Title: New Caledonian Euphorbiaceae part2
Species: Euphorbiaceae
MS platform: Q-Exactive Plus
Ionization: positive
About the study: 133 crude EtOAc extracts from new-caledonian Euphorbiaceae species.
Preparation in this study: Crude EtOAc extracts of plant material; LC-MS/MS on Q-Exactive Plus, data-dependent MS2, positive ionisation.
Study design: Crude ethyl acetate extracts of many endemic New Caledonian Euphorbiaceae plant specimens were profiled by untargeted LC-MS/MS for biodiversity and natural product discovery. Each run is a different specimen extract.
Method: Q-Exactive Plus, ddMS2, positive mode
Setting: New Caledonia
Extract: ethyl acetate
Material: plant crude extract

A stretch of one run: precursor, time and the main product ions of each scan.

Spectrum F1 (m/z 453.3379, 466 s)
# intense (over 25%)
69.0706	81.0703	95.0860	107.0858	109.1015	119.0857	121.1015	133.1012	147.1169	175.1484	189.1640	203.1799	435.3261	453.3346

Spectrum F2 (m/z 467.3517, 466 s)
# intense (over 25%)
95.0860	121.1013	135.1169	203.1432	217.1588	467.3523
# moderate (5 to 25%)
107.0858	109.1015	119.0857	163.1483	189.1637	191.1794	205.1588	407.3314

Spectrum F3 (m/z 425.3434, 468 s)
# intense (over 25%)
63.9488	81.0707	95.0863	107.0862	109.1019	121.1018	123.1173	133.1015	135.1174	149.1331	161.1330	175.1486	383.3318	425.3427

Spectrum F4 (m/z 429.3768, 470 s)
# intense (over 25%)
69.0712	81.0712	83.0868	95.0869	97.0661	107.0869	109.0662	109.1025	121.1025	135.1183	147.1182	149.1339	191.1813
# moderate (5 to 25%)
133.1025

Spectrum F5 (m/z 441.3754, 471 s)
# intense (over 25%)
81.0707	95.0863	107.0863	109.1018	119.0863	121.1019	123.1173	133.1017	135.1175	137.1330	147.1173	149.1332	161.1330	189.1643

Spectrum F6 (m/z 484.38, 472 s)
# intense (over 25%)
55.0554	57.0711	67.0555	71.0868	81.0711	83.0868	85.1024	95.0868	97.1024	125.0974
# moderate (5 to 25%)
69.0711	98.1057	107.0868	109.1025

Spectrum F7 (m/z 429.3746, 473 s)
# intense (over 25%)
69.0708	97.0656	109.0655
# moderate (5 to 25%)
57.0708	81.0707	83.0864	95.0863	97.1019	107.0863	109.1017	121.1019	123.0811	133.1018	311.2956

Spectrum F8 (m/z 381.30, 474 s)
# intense (over 25%)
55.0551	57.0708	67.0551	69.0707	81.0707	83.0863	93.0706	95.0863	97.1019	107.0862	109.1018	121.1017	135.1173
# moderate (5 to 25%)
71.0864

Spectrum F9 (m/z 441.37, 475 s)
# intense (over 25%)
57.0708	69.0708	81.0707	83.0865	95.0864	107.0864	109.1019	119.0863	121.1019	123.1177	135.1176	137.1331	147.1179	149.1332

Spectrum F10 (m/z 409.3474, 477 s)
# intense (over 25%)
81.0705	85.0654	95.0861	107.0860	109.1016	119.0859	121.1015	133.1015	135.1171	147.1170	161.1326	189.1640	203.1797
# moderate (5 to 25%)
145.1014

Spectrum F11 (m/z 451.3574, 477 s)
# intense (over 25%)
81.0708	95.0864	107.0864	109.1020	121.1021	135.1176	149.1331	159.1175	163.1488	177.1647	215.1805	227.1806	255.2119	391.3377

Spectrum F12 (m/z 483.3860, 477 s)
# intense (over 25%)
95.0864	107.0864	121.1020	135.1177	189.1648	201.1648	215.1806	219.1754	387.2912	483.3892
# moderate (5 to 25%)
109.1020	119.0863	147.1176	373.2753
